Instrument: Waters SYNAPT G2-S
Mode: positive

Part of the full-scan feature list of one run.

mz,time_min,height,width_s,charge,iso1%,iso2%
399.363,11.59,6.6e2,6,-,-,-
357.174,11.60,1.2e3,53,1,33,-
285.094,11.60,1.1e3,9,-,-,-
421.348,11.60,1.0e3,6,-,-,-
99.505,11.60,5.6e2,28,-,-,-
181.117,11.60,5.2e2,9,-,-,-
662.294,11.60,4.5e2,9,1,35,-
98.977,11.64,3.6e3,6,-,-,-
211.106,11.64,2.7e3,6,-,-,-
289.154,11.66,2.9e3,8,-,-,-
284.294,11.66,5.8e2,23,-,-,-
449.271,11.66,5.7e2,13,-,-,-
161.091,11.70,5.7e3,7,1,12,-
235.166,11.70,5.4e3,7,1,21,-
249.183,11.70,3.8e3,8,-,-,-
133.057,11.70,1.3e3,9,-,-,-
163.069,11.70,1.1e3,9,-,-,-
176.115,11.70,7.8e2,10,-,-,-
287.199,11.70,6.7e2,7,-,-,-
413.143,11.70,6.5e2,20,-,-,-
275.109,11.73,2.5e3,8,1,25,-
209.150,11.73,1.2e3,6,-,-,-
241.213,11.73,1.1e3,12,-,-,-
360.366,11.73,8.3e2,6,-,-,-
587.383,11.73,7.9e2,6,2,40,-
177.121,11.73,7.3e2,9,-,-,-
263.196,11.73,6.6e2,12,-,-,-
342.377,11.73,5.2e2,4,-,-,-
358.175,11.73,5.2e2,25,-,-,-
118.071,11.73,5.2e2,6,-,-,-
430.397,11.77,6.2e3,7,1,19,-
457.299,11.77,2.3e3,8,1,23,-
283.078,11.77,2.0e3,7,1,19,-
543.354,11.77,1.0e3,10,2,33,-
521.342,11.77,8.8e2,7,-,-,-
565.367,11.77,8.0e2,8,1,52,-
311.296,11.77,7.0e2,12,-,-,-
105.063,11.77,6.7e2,12,-,-,-
414.307,11.77,5.6e2,8,-,-,-
477.311,11.79,1.3e3,7,-,-,-
479.280,11.79,1.2e3,12,1,37,-
297.217,11.79,8.2e2,12,-,-,-
495.258,11.79,7.6e2,9,1,50,-
523.820,11.79,4.5e2,6,-,-,-
229.137,11.79,4.4e2,18,-,-,-
577.220,11.84,3.1e3,10,1,21,-
453.794,11.84,1.5e3,9,-,-,-
257.188,11.84,1.0e3,9,-,-,-
936.611,11.84,8.7e2,13,-,-,-
118.058,11.84,6.0e2,20,-,-,-
499.322,11.84,4.9e2,10,2,81,-
980.635,11.84,4.7e2,12,-,-,-
892.580,11.87,2.7e3,10,1,51,-
400.383,11.87,1.5e3,5,-,-,-
561.246,11.87,1.4e3,9,-,-,-
377.211,11.87,1.3e3,7,-,-,-
962.454,11.87,7.8e2,9,1,61,-
365.140,11.90,1.9e4,10,1,20,4
381.114,11.90,5.0e3,10,1,26,9
848.551,11.90,3.3e3,10,1,55,-
325.213,11.90,3.0e3,7,1,21,-
163.070,11.90,2.6e3,10,-,-,-
105.026,11.90,1.9e3,10,-,-,-
804.522,11.93,3.2e3,9,1,55,-
760.493,11.93,2.1e3,8,1,43,-
978.435,11.93,9.4e2,9,1,38,-
203.102,11.93,8.6e2,15,-,-,-
371.191,11.93,6.9e2,29,-,-,-
335.222,11.93,4.4e2,18,-,-,-
505.196,11.97,1.1e4,9,1,19,8
489.220,11.97,7.7e3,9,1,32,4
395.212,11.97,7.5e3,9,1,22,-
484.265,11.97,3.2e3,9,1,22,-
467.236,11.97,1.1e3,9,1,31,-
716.462,11.97,8.5e2,11,-,-,-
225.109,11.97,8.4e2,13,-,-,-
199.068,11.97,7.2e2,11,-,-,-
225.086,11.97,4.4e2,12,-,-,-
335.128,12.00,7.0e4,9,1,17,-
351.103,12.00,2.7e4,7,1,18,7
399.256,12.00,1.9e4,7,1,19,-
149.017,12.00,1.2e4,9,1,9,-
437.215,12.00,5.3e3,7,-,-,-
299.162,12.00,3.7e3,7,-,-,-
91.047,12.00,2.5e3,7,-,-,-
163.033,12.00,2.2e3,7,-,-,-
177.086,12.00,2.1e3,7,-,-,-
422.242,12.00,1.8e3,7,-,-,-
205.081,12.00,1.1e3,8,-,-,-
313.234,12.00,9.9e2,10,-,-,-
672.433,12.00,6.6e2,13,-,-,-
628.404,12.00,4.9e2,11,-,-,-
313.238,12.06,1.3e3,8,-,-,-
405.268,12.06,1.2e3,7,-,-,-
269.208,12.06,7.9e2,11,-,-,-
329.211,12.06,6.0e2,13,-,-,-
444.343,12.06,5.9e2,6,-,-,-
421.242,12.08,1.5e3,11,-,-,-
361.239,12.08,9.5e2,8,-,-,-
219.172,12.08,7.6e2,8,-,-,-
251.163,12.08,5.2e2,8,-,-,-
388.399,12.12,2.3e3,6,1,30,-
135.074,12.13,5.6e2,5,-,-,-
277.213,12.16,6.5e2,15,-,-,-
301.142,12.18,1.8e4,8,1,15,3
149.018,12.18,7.5e3,7,1,7,-
317.117,12.18,2.2e3,6,-,-,-
163.033,12.18,1.1e3,8,-,-,-
273.184,12.20,3.9e3,7,-,-,-
121.022,12.20,8.2e2,9,-,-,-
255.173,12.20,5.0e2,9,-,-,-
554.494,12.23,7.2e2,6,-,-,-
453.793,12.27,1.3e3,11,-,-,-
191.139,12.27,7.5e2,20,-,-,-
340.397,12.27,5.6e2,4,-,-,-
252.157,12.28,1.2e3,7,-,-,-
414.305,12.28,5.1e2,4,-,-,-
181.118,12.29,6.5e2,11,-,-,-
746.554,12.30,1.8e3,5,1,51,-
702.525,12.32,3.1e3,5,1,47,7
723.453,12.34,7.3e2,4,-,-,-
378.267,12.34,5.5e2,8,-,-,-
214.214,12.34,4.6e2,4,-,-,-
658.496,12.36,4.9e3,6,1,30,-
679.427,12.36,6.6e2,12,-,-,-
663.451,12.36,4.5e2,7,-,-,-
575.118,12.39,6.8e3,9,1,31,-
614.466,12.39,6.4e3,9,1,31,-
613.077,12.39,4.1e3,9,1,32,8
592.146,12.39,3.6e3,9,1,30,-
597.102,12.39,3.6e3,9,1,26,-
635.396,12.39,1.3e3,7,1,18,-
619.422,12.39,1.1e3,9,-,-,-
810.589,12.39,8.2e2,9,-,-,-
570.437,12.42,5.0e3,8,1,27,-
526.408,12.42,3.1e3,7,-,-,-
766.560,12.42,1.2e3,10,-,-,-
591.366,12.42,8.6e2,7,-,-,-
369.129,12.42,5.8e2,6,-,-,-
575.396,12.42,5.2e2,7,-,-,-
227.198,12.48,3.0e3,9,1,13,-
482.379,12.48,1.6e3,10,1,32,-
487.337,12.48,9.1e2,5,-,-,-
547.338,12.48,6.1e2,9,1,36,-
459.282,12.48,5.2e2,8,-,-,-
722.532,12.49,1.1e3,8,1,47,-
465.355,12.49,6.9e2,7,-,-,-
369.358,12.49,5.5e2,6,-,-,-
503.307,12.49,5.4e2,4,-,-,-
265.250,12.51,5.7e2,11,-,-,-
678.505,12.52,1.0e3,8,1,34,-
173.127,12.52,4.6e2,4,-,-,-
634.473,12.53,1.3e3,6,1,39,-
611.374,12.54,4.8e2,4,-,-,-
590.445,12.55,1.9e3,6,1,31,-
547.419,12.55,5.2e2,5,-,-,-
217.104,12.56,4.5e2,14,-,-,-
283.224,12.57,2.7e3,5,1,21,-
228.230,12.57,1.1e3,8,-,-,-
343.226,12.57,8.8e2,4,-,-,-
270.278,12.58,2.1e3,4,-,-,-
117.063,12.58,1.6e3,6,-,-,-
546.415,12.58,1.5e3,7,-,-,-
327.253,12.58,1.4e3,5,1,15,-
668.640,12.58,6.3e2,34,1,50,-
315.176,12.58,5.6e2,7,-,-,-
368.429,12.60,3.3e3,6,1,28,-
458.356,12.60,7.8e2,6,-,-,-
485.356,12.60,6.1e2,6,-,-,-
441.333,12.60,5.1e2,4,-,-,-
507.342,12.60,4.7e2,6,-,-,-
313.214,12.61,1.4e3,8,1,16,-
708.587,12.61,8.3e2,27,-,-,-
255.209,12.61,6.7e2,8,-,-,-
391.230,12.61,5.7e2,7,-,-,-
479.285,12.61,5.4e2,23,-,-,-
329.188,12.61,4.5e2,8,-,-,-
331.227,12.63,2.0e3,6,1,16,-
502.385,12.63,1.0e3,7,-,-,-
375.255,12.63,8.6e2,8,1,25,-
419.284,12.63,6.6e2,9,-,-,-
273.219,12.63,4.5e2,12,-,-,-
369.355,12.63,4.5e2,34,-,-,-
441.326,12.64,7.2e2,11,-,-,-
291.231,12.64,7.0e2,12,-,-,-
463.311,12.64,4.7e2,7,-,-,-
425.221,12.65,1.3e3,6,-,-,-
638.629,12.65,1.1e3,23,-,-,-
441.196,12.65,1.1e3,6,-,-,-
414.438,12.65,5.0e2,8,-,-,-
550.446,12.66,6.3e2,13,1,49,-
155.123,12.70,3.1e3,107,1,13,-
113.100,12.70,6.0e2,11,-,-,-
209.149,12.70,5.3e2,8,-,-,-
614.507,12.70,4.5e2,5,-,-,-
709.589,12.73,5.0e2,27,-,-,-
820.532,12.73,4.7e2,5,-,-,-
776.504,12.75,5.0e2,5,-,-,-
613.081,12.76,4.8e2,32,-,-,-
309.204,12.78,6.7e3,6,-,-,-
639.632,12.81,5.3e2,25,-,-,-
139.982,12.84,3.5e3,84,-,-,-
99.962,12.84,6.1e2,57,-,-,-
98.954,12.88,4.7e3,81,-,-,-
124.958,12.88,1.1e3,37,-,-,-
115.957,12.88,8.3e2,35,-,-,-
137.981,12.88,5.3e2,71,-,-,-
297.240,12.93,3.9e3,11,1,13,-
100.950,12.93,2.2e3,65,-,-,-
341.269,12.93,1.8e3,9,-,-,-
97.962,12.93,1.6e3,86,-,-,-
141.977,12.93,1.3e3,75,-,-,-
96.954,12.93,1.1e3,47,-,-,-
233.148,12.93,6.0e2,37,-,-,-
182.957,12.93,5.7e2,59,-,-,-
251.044,12.97,2.8e3,6,-,-,-
113.957,12.97,1.5e3,49,-,-,-
228.229,12.97,1.1e3,9,-,-,-
173.076,12.97,4.9e2,38,-,-,-
126.953,12.97,4.8e2,27,-,-,-
311.256,13.00,1.3e3,17,-,-,-
419.288,13.00,6.3e2,13,-,-,-
193.141,13.00,4.8e2,24,-,-,-
100.503,13.00,4.7e2,15,-,-,-
556.458,13.03,1.2e3,6,-,-,-
672.553,13.03,7.3e2,13,-,-,-
90.500,13.03,7.1e2,58,-,-,-
191.125,13.03,6.7e2,103,-,-,-
208.151,13.03,4.9e2,65,-,-,-
85.069,13.03,4.8e2,53,-,-,-
166.128,13.03,4.6e2,27,-,-,-
206.136,13.06,8.5e2,99,-,-,-
385.297,13.10,1.9e3,7,-,-,-
122.957,13.10,7.7e2,66,-,-,-
606.486,13.10,5.6e2,40,2,60,-
216.121,13.10,5.3e2,11,-,-,-
196.151,13.10,4.9e2,57,-,-,-
111.085,13.15,3.8e3,132,-,-,-
357.243,13.15,1.1e3,11,-,-,-
363.312,13.15,6.7e2,13,-,-,-
664.533,13.15,6.0e2,44,2,71,-
170.090,13.15,5.6e2,57,-,-,-
839.331,13.19,7.2e2,43,-,-,-
165.985,13.19,5.0e2,62,-,-,-
442.310,13.19,4.6e2,60,-,-,-
435.207,13.19,4.4e2,9,-,-,-
121.070,13.22,6.8e2,74,-,-,-
126.059,13.22,4.6e2,31,-,-,-
269.098,13.25,1.1e5,9,1,16,3
241.065,13.25,3.5e3,7,-,-,-
181.103,13.25,1.0e3,104,-,-,-
213.033,13.25,9.9e2,7,-,-,-
884.704,13.25,9.6e2,17,1,53,-
663.477,13.25,8.8e2,23,-,-,-
612.575,13.25,6.5e2,11,-,-,-
70.058,13.25,5.4e2,54,-,-,-
125.076,13.29,7.6e2,83,-,-,-
137.101,13.29,5.4e2,50,-,-,-
99.505,13.34,6.7e2,42,-,-,-
83.053,13.34,5.5e2,81,-,-,-
123.060,13.34,4.7e2,108,-,-,-
203.098,13.38,4.4e2,23,-,-,-
311.257,13.41,5.6e3,13,1,19,-
355.285,13.41,1.5e3,15,1,19,-
327.231,13.41,1.4e3,11,-,-,-
918.435,13.41,1.0e3,8,-,-,-
103.949,13.41,9.6e2,105,-,-,-
371.260,13.41,9.1e2,15,-,-,-
218.136,13.41,6.6e2,38,-,-,-
144.976,13.41,5.9e2,64,-,-,-
203.125,13.41,4.6e2,30,-,-,-
733.578,13.41,4.5e2,21,-,-,-
901.459,13.44,1.6e3,8,-,-,-
664.558,13.44,1.2e3,10,-,-,-
524.466,13.44,4.8e2,13,-,-,-
165.108,13.47,2.3e3,104,-,-,-
169.140,13.47,7.5e2,51,-,-,-
179.088,13.47,6.8e2,40,-,-,-
146.065,13.47,6.5e2,9,-,-,-
568.493,13.47,5.4e2,17,-,-,-
154.128,13.47,5.1e2,34,-,-,-
178.104,13.51,1.9e3,89,-,-,-
190.104,13.51,1.8e3,86,-,-,-
111.072,13.51,9.6e2,84,-,-,-
150.082,13.51,5.2e2,30,-,-,-
840.325,13.51,5.1e2,19,-,-,-
220.152,13.51,4.7e2,96,-,-,-
150.096,13.56,1.9e3,92,-,-,-
256.262,13.56,1.8e3,9,-,-,-
140.112,13.56,1.0e3,90,-,-,-
419.381,13.56,9.0e2,7,-,-,-
453.794,13.56,8.1e2,55,-,-,-
214.104,13.56,4.7e2,64,-,-,-
164.076,13.56,4.6e2,40,-,-,-
141.952,13.60,8.5e2,55,-,-,-
164.113,13.60,6.7e2,89,-,-,-
187.093,13.60,5.5e2,53,-,-,-
125.064,13.60,4.7e2,64,-,-,-
337.236,13.60,4.7e2,21,-,-,-
173.077,13.63,5.3e2,69,-,-,-
840.674,13.66,1.7e3,15,1,48,-
441.306,13.66,1.5e3,59,-,-,-
494.577,13.66,8.4e2,9,-,-,-
536.179,13.66,6.1e2,30,-,-,-
152.076,13.66,4.8e2,43,-,-,-
135.072,13.66,4.4e2,83,-,-,-
270.278,13.70,7.5e3,7,-,-,-
282.278,13.73,1.5e3,9,-,-,-
719.547,13.73,1.0e3,36,-,-,-
140.076,13.73,6.5e2,55,-,-,-
195.119,13.73,4.6e2,64,-,-,-
640.607,13.79,2.3e3,11,1,41,-
148.081,13.79,1.4e3,79,-,-,-
280.096,13.79,1.2e3,99,-,-,-
550.644,13.82,4.8e3,21,1,41,8
124.080,13.82,4.4e3,104,1,12,-
147.060,13.82,7.1e2,72,-,-,-
948.774,13.82,6.0e2,30,-,-,-
221.147,13.82,5.1e2,60,-,-,-
722.579,13.82,5.1e2,40,-,-,-
165.071,13.82,4.6e2,89,-,-,-
154.092,13.82,4.5e2,55,-,-,-
610.595,13.85,1.7e3,11,1,30,-
194.135,13.85,1.4e3,94,-,-,-
179.124,13.85,1.2e3,110,-,-,-
204.120,13.85,1.1e3,79,-,-,-
107.053,13.85,7.9e2,68,-,-,-
231.132,13.85,6.7e2,79,-,-,-
236.164,13.85,6.3e2,37,-,-,-
413.272,13.88,3.6e3,11,1,31,-
429.247,13.88,2.5e3,11,1,31,-
208.153,13.88,4.8e2,21,-,-,-
258.143,13.88,4.7e2,23,-,-,-
270.145,13.88,4.6e2,23,-,-,-
110.064,13.92,4.3e3,108,-,-,-
122.064,13.92,3.5e3,100,-,-,-
163.092,13.92,2.5e3,108,-,-,-
126.096,13.92,2.4e3,108,-,-,-
175.092,13.92,2.3e3,97,-,-,-
138.096,13.92,2.2e3,108,-,-,-
137.076,13.92,1.6e3,100,-,-,-
174.085,13.92,1.3e3,60,-,-,-
97.069,13.92,9.5e2,114,-,-,-
114.095,13.92,8.7e2,36,-,-,-
149.017,13.92,7.9e2,15,-,-,-
98.064,13.92,6.3e2,25,-,-,-
230.137,13.92,5.0e2,23,-,-,-
174.072,13.92,4.7e2,66,-,-,-
153.108,13.97,4.6e3,117,-,-,-
151.092,13.97,4.5e3,93,-,-,-
112.080,13.97,3.7e3,115,-,-,-
149.076,13.97,3.4e3,88,1,10,-
393.302,13.97,2.5e3,11,1,27,-
192.120,13.97,2.2e3,96,1,23,-
134.065,13.97,2.1e3,72,-,-,-
177.108,13.97,2.0e3,88,-,-,-
176.088,13.97,1.6e3,89,-,-,-
109.069,13.97,1.6e3,94,-,-,-
152.112,13.97,1.4e3,38,-,-,-
161.076,13.97,1.4e3,84,-,-,-
217.116,13.97,1.3e3,26,-,-,-
180.119,13.97,1.2e3,100,-,-,-
202.104,13.97,1.2e3,65,-,-,-
409.277,13.97,1.0e3,9,-,-,-
139.092,13.97,9.3e2,68,-,-,-
95.053,13.97,8.4e2,57,-,-,-
123.085,13.97,8.3e2,85,-,-,-
219.132,13.97,8.1e2,34,-,-,-
203.100,13.97,7.9e2,11,-,-,-
189.108,13.97,7.2e2,55,-,-,-
108.048,13.97,6.9e2,38,-,-,-
135.060,13.97,6.8e2,90,-,-,-
164.088,13.97,6.1e2,44,-,-,-
245.148,13.97,4.9e2,9,-,-,-
208.149,13.97,4.5e2,11,-,-,-
125.101,14.01,7.7e2,85,-,-,-
120.049,14.01,7.1e2,77,-,-,-
215.100,14.01,6.3e2,30,-,-,-
205.116,14.01,5.2e2,44,-,-,-
313.274,14.01,4.9e2,13,-,-,-
193.104,14.04,7.3e2,34,-,-,-
712.543,14.04,5.8e2,6,-,-,-
136.081,14.07,2.7e3,104,-,-,-
796.644,14.07,2.6e3,13,1,42,15
162.097,14.07,8.7e2,27,-,-,-
719.538,14.07,8.5e2,17,-,-,-
696.671,14.07,7.0e2,17,1,63,-
635.506,14.07,6.9e2,32,-,-,-
181.139,14.07,6.5e2,81,-,-,-
761.601,14.07,5.6e2,77,-,-,-
338.344,14.07,4.7e2,17,-,-,-
167.124,14.11,1.0e3,96,-,-,-
188.088,14.11,1.0e3,80,-,-,-
113.064,14.11,9.3e2,13,-,-,-
733.563,14.11,8.3e2,32,-,-,-
243.132,14.11,5.7e2,15,-,-,-
932.802,14.11,4.5e2,80,-,-,-
133.057,14.14,1.3e3,79,-,-,-
167.087,14.14,6.1e2,93,-,-,-
706.534,14.14,5.1e2,69,-,-,-
